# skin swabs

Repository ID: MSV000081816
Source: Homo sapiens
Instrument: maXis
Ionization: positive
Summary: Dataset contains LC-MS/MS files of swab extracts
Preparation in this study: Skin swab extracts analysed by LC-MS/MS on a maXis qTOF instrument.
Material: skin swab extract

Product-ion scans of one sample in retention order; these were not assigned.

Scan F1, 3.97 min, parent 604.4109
89.064 17; 101.059 32; 117.042 25; 133.088 54; 147.101 20; 157.130 25; 177.105 23; 192.130 30; 219.124 27; 219.162 35; 227.215 22; 238.086 22; 271.182 21; 285.179 32; 295.050 20; 353.171 21; 367.115 17; 371.152 25; 371.178 37; 374.864 28; 377.107 17; 387.181 22; 399.141 25; 400.074 20; 402.200 17; 423.247 27; 458.291 18; 522.117 17; 541.112 19; 545.229 18; 563.772 42; 568.307 39; 585.346 21; 587.393 100; 598.005 35; 601.349 22

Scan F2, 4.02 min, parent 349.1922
107.085 15; 145.114 21; 151.106 15; 172.123 17; 173.133 12; 183.116 12; 199.144 15; 201.090 12; 202.130 14; 204.146 24; 210.117 19; 215.140 16; 218.140 14; 219.098 14; 222.183 16; 229.128 14; 242.196 21; 243.197 18; 245.110 14; 245.152 14; 249.170 20; 249.867 12; 257.140 14; 257.189 100; 258.187 17; 261.163 20; 273.155 19; 285.204 13; 287.213 14; 289.175 11; 303.198 20; 305.208 17; 320.226 14; 331.190 28; 332.202 24; 333.203 23

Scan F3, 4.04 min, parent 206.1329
103.076 27; 124.073 44; 171.100 18; 188.129 100; 189.094 22; 204.126 36

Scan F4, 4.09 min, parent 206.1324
84.959 39; 113.055 71; 124.086 17; 142.119 34; 161.128 48; 166.097 45; 188.123 100

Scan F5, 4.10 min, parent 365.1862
127.073 19; 129.080 11; 161.064 23; 165.091 16; 182.122 11; 183.116 11; 187.117 25; 200.087 16; 201.085 16; 211.094 12; 212.999 11; 213.134 12; 215.139 11; 233.117 13; 241.154 31; 242.126 13; 249.107 19; 250.171 17; 273.185 26; 276.211 14; 279.120 13; 283.169 16; 285.188 62; 287.146 12; 291.190 14; 299.162 20; 301.152 14; 301.186 35; 302.182 12; 303.200 23; 311.164 17; 319.184 28; 329.173 20; 347.187 100; 348.183 22; 363.226 12

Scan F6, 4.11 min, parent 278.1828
84.084 5; 91.053 10; 105.070 26; 117.070 16; 155.084 26; 178.074 5; 179.087 19; 181.054 4; 191.087 36; 192.096 6; 193.100 5; 199.148 6; 203.084 12; 204.094 8; 205.100 38; 207.113 4; 218.108 15; 233.131 100; 234.135 24; 235.136 5

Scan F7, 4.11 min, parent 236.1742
95.088 9; 109.103 4; 125.068 3; 127.084 5; 128.078 7; 141.099 12; 143.117 5; 145.098 9; 146.078 4; 171.081 5; 171.113 100; 172.116 8; 173.070 4; 183.173 8; 195.000 3; 201.126 4; 226.217 24

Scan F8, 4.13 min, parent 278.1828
105.068 8; 106.072 15; 115.078 14; 117.071 44; 127.113 15; 129.070 17; 131.975 12; 137.091 16; 155.101 13; 178.081 12; 179.082 32; 191.059 11; 191.083 20; 201.153 15; 203.085 28; 204.095 14; 211.105 13; 218.076 16; 218.107 61; 219.116 17; 219.135 19; 231.120 17; 233.093 10; 233.134 100; 233.994 4; 234.134 32; 242.043 24; 243.134 15; 245.174 20; 261.178 5

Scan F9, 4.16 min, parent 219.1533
121.099 4; 127.111 69; 128.112 8; 129.121 4; 145.122 7; 201.148 100; 202.150 13

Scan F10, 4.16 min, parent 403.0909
149.025 8; 150.025 4; 193.049 100; 194.053 11; 237.074 41; 238.079 7; 297.039 4; 313.072 4; 321.201 4; 341.064 33; 342.070 8; 359.076 52; 360.089 5; 369.168 3; 385.094 89; 386.095 20; 387.158 3

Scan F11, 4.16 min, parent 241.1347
176.584 100; 186.314 12; 224.134 70

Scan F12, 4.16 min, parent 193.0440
79.052 15; 121.028 51; 149.027 100; 152.948 45; 170.975 40

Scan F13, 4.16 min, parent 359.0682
113.065 8; 149.022 15; 163.066 16; 193.046 100; 193.190 11; 231.024 11; 249.115 13; 267.050 10; 282.142 7; 294.153 6; 297.034 10; 297.163 9; 303.212 7; 304.225 14; 341.071 8; 343.157 13; 352.011 11; 357.162 7; 359.073 20

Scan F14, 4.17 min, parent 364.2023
135.115 16; 141.033 16; 159.111 40; 163.106 28; 175.109 30; 203.141 17; 219.088 13; 227.141 18; 230.168 19; 231.158 14; 232.091 19; 232.173 23; 234.109 26; 240.130 20; 248.164 17; 255.175 48; 256.187 23; 274.154 14; 276.153 20; 278.095 16; 281.041 18; 286.179 12; 291.199 19; 299.200 14; 301.170 19; 303.161 14; 316.208 100; 317.203 16; 318.173 25; 333.205 12; 345.167 15; 346.203 14; 347.194 31; 348.155 11; 354.075 14; 362.205 31

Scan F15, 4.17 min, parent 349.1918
109.100 12; 110.103 12; 114.027 18; 149.131 15; 153.124 10; 155.105 10; 159.121 10; 169.122 16; 171.101 10; 171.112 11; 173.116 15; 174.142 10; 184.104 13; 185.080 14; 185.135 11; 189.112 12; 195.079 13; 195.138 13; 199.112 11; 233.112 9; 240.183 10; 245.132 12; 257.188 100; 267.178 9; 273.120 11; 277.207 20; 278.241 18; 285.193 35; 286.191 13; 295.220 16; 303.197 15; 315.189 14; 329.157 10; 331.191 49; 347.150 9; 347.190 12

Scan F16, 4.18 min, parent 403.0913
153.070 3; 171.063 3; 193.049 100; 194.053 9; 213.104 3; 221.114 5; 229.156 3; 237.077 47; 238.077 13; 259.200 4; 270.047 3; 291.195 4; 295.219 8; 313.184 3; 321.211 6; 341.069 17; 342.071 6; 359.073 34; 360.079 12; 360.119 4; 360.225 4; 367.158 4; 367.201 6; 383.213 3; 385.091 83; 385.348 5; 386.094 14

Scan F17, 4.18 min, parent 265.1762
141.101 33; 169.106 22; 170.108 22; 171.111 75; 180.153 18; 183.174 100; 226.218 74; 227.218 43; 229.122 15; 245.132 16; 246.155 15; 257.161 9

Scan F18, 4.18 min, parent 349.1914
95.091 27; 97.065 53; 107.088 23; 155.105 19; 162.101 27; 165.135 35; 173.120 27; 174.141 28; 183.123 15; 195.139 20; 197.130 41; 208.129 20; 209.081 30; 213.089 27; 215.103 24; 239.185 22; 243.171 16; 257.138 14; 257.189 83; 258.188 31; 277.223 20; 283.318 23; 284.069 19; 285.183 100; 287.197 17; 287.806 20; 295.227 17; 296.228 18; 303.197 21; 307.246 33; 313.218 31; 315.172 17; 331.154 23; 331.191 19; 333.154 18; 333.214 24

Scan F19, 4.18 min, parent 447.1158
89.059 25; 102.071 6; 133.086 42; 146.091 11; 149.023 5; 169.116 7; 174.077 6; 175.096 12; 177.110 13; 193.049 50; 193.129 6; 194.047 8; 219.064 8; 221.143 11; 237.076 100; 238.074 10; 259.098 6; 266.166 7; 287.190 6; 313.065 7; 341.071 29; 350.180 7; 359.081 14; 370.005 5; 385.093 63; 386.102 10; 387.088 5; 405.019 6; 411.177 6; 412.195 6; 425.225 7; 428.291 5; 429.116 67; 430.124 17; 431.127 10; 445.283 6

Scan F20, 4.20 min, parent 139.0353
95.050 14; 96.052 1; 121.029 13; 122.038 1; 139.039 100

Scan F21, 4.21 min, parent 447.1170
89.060 24; 90.060 9; 95.088 9; 121.033 10; 131.077 10; 133.085 39; 193.051 76; 194.052 17; 195.058 9; 225.057 8; 228.125 9; 236.147 8; 237.076 100; 245.149 9; 262.099 8; 281.121 9; 283.178 14; 297.038 10; 301.216 9; 313.094 8; 329.146 9; 333.158 12; 341.071 21; 359.077 9; 360.087 18; 361.143 8; 376.196 8; 383.209 8; 385.086 62; 386.093 14; 418.169 13; 429.111 28; 430.119 11; 431.127 11; 445.227 9; 445.280 10

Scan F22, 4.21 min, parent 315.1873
85.026 41; 145.105 50; 147.081 100; 147.119 31; 153.089 39; 156.074 59; 161.128 25; 183.116 35; 185.133 21; 194.109 28; 197.123 32; 209.122 28; 210.132 26; 227.142 34; 231.906 30; 236.152 28; 239.177 37; 245.153 39; 253.036 34; 259.131 58; 262.175 42; 269.187 67; 270.196 53; 270.319 6; 273.151 40; 273.191 20; 280.180 12; 281.179 69; 285.181 32; 297.184 44; 297.208 25

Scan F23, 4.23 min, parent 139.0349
95.049 19; 121.028 12; 122.031 2; 139.039 100

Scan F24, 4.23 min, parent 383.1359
97.063 6; 103.036 5; 105.066 7; 145.097 6; 146.081 5; 149.100 7; 158.091 5; 162.141 9; 163.116 7; 189.123 4; 191.143 4; 203.014 6; 203.068 100; 204.072 12; 213.011 6; 221.071 4; 229.190 5; 241.198 6; 244.094 13; 262.118 4; 267.106 7; 267.180 9; 268.132 5; 283.168 4; 298.229 5; 313.171 6; 319.189 7; 321.042 5; 331.195 7; 347.184 6; 349.208 11; 352.329 5; 357.065 7; 367.123 6; 367.219 5; 368.265 5

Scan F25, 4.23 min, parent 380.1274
84.088 16; 101.056 22; 139.040 28; 156.071 19; 159.121 22; 164.019 29; 173.096 35; 185.080 37; 195.002 22; 202.081 30; 203.067 100; 207.170 26; 217.015 19; 219.028 17; 221.069 34; 231.019 25; 235.097 20; 248.138 20; 255.180 20; 271.169 24; 272.106 21; 281.046 28; 282.320 20; 298.181 20; 299.100 58; 309.098 24; 319.221 20; 320.202 36; 333.206 21; 344.187 21; 347.180 31; 363.172 30; 372.159 30; 375.041 23; 375.078 24; 378.208 51

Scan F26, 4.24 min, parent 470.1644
87.077 14; 88.992 11; 89.058 23; 117.090 22; 133.084 13; 152.056 11; 153.100 9; 170.129 8; 177.114 48; 179.031 8; 201.143 12; 206.047 8; 212.135 11; 226.214 22; 239.154 9; 241.139 12; 250.154 11; 254.186 11; 262.146 12; 282.868 9; 285.163 12; 299.104 24; 311.088 11; 322.276 10; 349.175 12; 352.295 100; 353.294 22; 358.162 13; 365.703 11; 371.226 11; 413.251 14; 425.344 8; 430.657 14; 451.237 9; 453.963 13; 457.190 10

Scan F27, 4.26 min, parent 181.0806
95.050 17; 121.028 5; 122.027 4; 135.115 3; 139.038 100; 140.042 5; 159.975 3

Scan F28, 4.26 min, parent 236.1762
89.064 3; 95.084 8; 99.119 3; 103.073 3; 109.101 10; 112.027 4; 126.076 10; 127.083 5; 127.112 37; 140.126 6; 170.130 100; 171.132 15; 176.154 5; 183.175 19; 201.148 95; 219.158 61; 220.164 7; 226.223 3

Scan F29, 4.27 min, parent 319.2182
93.068 9; 113.098 10; 131.082 7; 133.102 7; 163.113 8; 167.104 7; 169.100 7; 173.131 15; 177.168 6; 179.106 8; 187.155 9; 189.165 7; 192.972 7; 193.122 16; 194.110 9; 199.150 26; 201.153 13; 203.180 50; 204.184 7; 217.158 8; 253.197 6; 255.135 7; 255.210 81; 256.219 12; 261.080 12; 271.151 8; 273.222 100; 274.223 28; 277.184 31; 283.208 13; 285.076 10; 285.172 15; 301.213 51; 303.220 7; 317.173 7; 317.212 10

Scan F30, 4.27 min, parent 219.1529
109.102 6; 127.112 66; 128.114 11; 145.122 6; 201.148 100; 201.177 4; 202.150 10

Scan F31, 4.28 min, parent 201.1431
110.101 89; 127.109 100; 137.165 55; 140.963 54; 145.125 64; 146.111 31; 169.102 45; 183.084 81; 183.114 62; 183.140 52

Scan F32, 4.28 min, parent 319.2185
93.074 16; 123.118 29; 143.082 16; 147.119 18; 157.109 14; 163.119 17; 168.085 21; 179.145 26; 183.111 18; 185.130 15; 193.139 22; 197.133 28; 199.149 26; 200.146 16; 201.167 23; 203.175 45; 212.146 19; 213.164 18; 225.042 20; 231.175 30; 243.127 16; 245.155 19; 245.228 16; 255.209 46; 257.152 26; 262.145 15; 273.220 80; 274.218 15; 274.235 20; 276.168 21; 277.179 100; 280.179 18; 280.226 16; 300.255 17; 301.215 77; 317.213 36

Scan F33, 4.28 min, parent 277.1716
93.068 3; 97.063 4; 109.065 14; 109.100 5; 110.071 7; 111.119 3; 121.067 3; 121.099 27; 122.103 8; 123.080 28; 123.113 5; 131.083 8; 135.120 5; 139.111 18; 147.113 4; 149.094 8; 154.122 3; 157.101 6; 158.110 4; 161.129 7; 167.107 11; 173.132 21; 191.067 3; 203.144 5; 205.103 4; 213.163 32; 214.171 11; 231.174 100; 232.177 22; 233.182 5; 259.166 11

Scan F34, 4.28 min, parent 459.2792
80.954 24; 117.091 22; 177.057 16; 177.114 19; 181.065 17; 183.100 12; 189.040 22; 193.120 16; 221.086 11; 221.136 7; 231.169 16; 241.141 100; 251.062 11; 254.120 17; 257.201 9; 257.225 11; 278.182 17; 282.163 13; 301.215 18; 318.148 17; 324.095 11; 329.663 12; 331.151 16; 339.082 22; 341.177 15; 343.211 12; 345.134 13; 345.175 18; 370.200 10; 372.223 10; 396.105 14; 413.172 20; 423.930 12; 448.777 18; 457.142 17; 457.343 16

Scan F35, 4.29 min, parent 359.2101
106.936 13; 121.105 58; 127.077 54; 140.065 33; 170.982 41; 181.081 35; 185.086 36; 187.973 46; 188.982 10; 199.044 62; 239.163 46; 245.114 30; 246.130 55; 271.194 30; 273.221 42; 278.184 88; 278.907 26; 284.141 33; 299.154 100; 301.222 33; 303.254 31; 315.124 46; 317.174 34; 319.228 36; 320.229 70; 340.267 27; 344.265 28; 346.252 53; 355.013 38; 357.172 62

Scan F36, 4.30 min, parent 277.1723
95.087 4; 109.065 15; 109.099 4; 110.069 4; 111.080 8; 121.102 22; 123.080 43; 131.085 7; 139.112 13; 149.095 13; 157.102 4; 161.131 5; 167.109 6; 171.117 5; 173.131 6; 175.119 4; 186.133 4; 207.138 5; 213.163 29; 214.164 9; 231.174 100; 232.179 11; 241.157 7; 259.168 19; 260.171 4

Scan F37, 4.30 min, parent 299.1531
95.084 78; 109.099 29; 133.103 30; 145.101 37; 153.085 38; 153.122 33; 166.973 25; 171.119 12; 177.092 38; 182.006 13; 182.105 52; 183.113 21; 207.106 34; 211.144 52; 237.115 24; 245.159 30; 255.202 25; 275.153 26; 297.185 100

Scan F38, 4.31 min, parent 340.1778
135.979 23; 141.087 15; 167.105 17; 177.125 20; 183.058 10; 217.122 14; 244.985 9; 247.169 12; 259.205 13; 260.122 19; 275.125 17; 275.162 14; 278.183 15; 279.179 13; 279.319 5; 298.150 7; 299.161 100; 300.170 56; 302.043 11; 306.216 21; 317.169 14; 320.341 4; 320.895 5; 321.211 21; 321.252 12; 322.210 17; 338.224 11; 340.181 8

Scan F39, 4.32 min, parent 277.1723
107.046 5; 109.063 5; 109.095 6; 121.101 5; 123.082 15; 124.083 5; 148.086 7; 149.024 4; 149.096 33; 149.127 10; 150.098 16; 150.132 4; 151.145 4; 157.096 9; 159.111 4; 161.093 10; 161.137 10; 162.114 7; 162.137 5; 173.133 11; 176.124 5; 177.062 4; 205.107 5; 207.135 8; 213.167 12; 214.166 10; 229.152 6; 231.173 100; 232.184 10; 233.133 12; 241.088 4; 241.170 5; 259.167 67; 260.173 25; 261.174 4; 275.163 57

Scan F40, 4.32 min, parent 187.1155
111.077 63; 112.953 71; 116.957 100; 140.066 74; 158.122 65; 163.114 15; 163.942 34; 164.115 58; 168.106 95
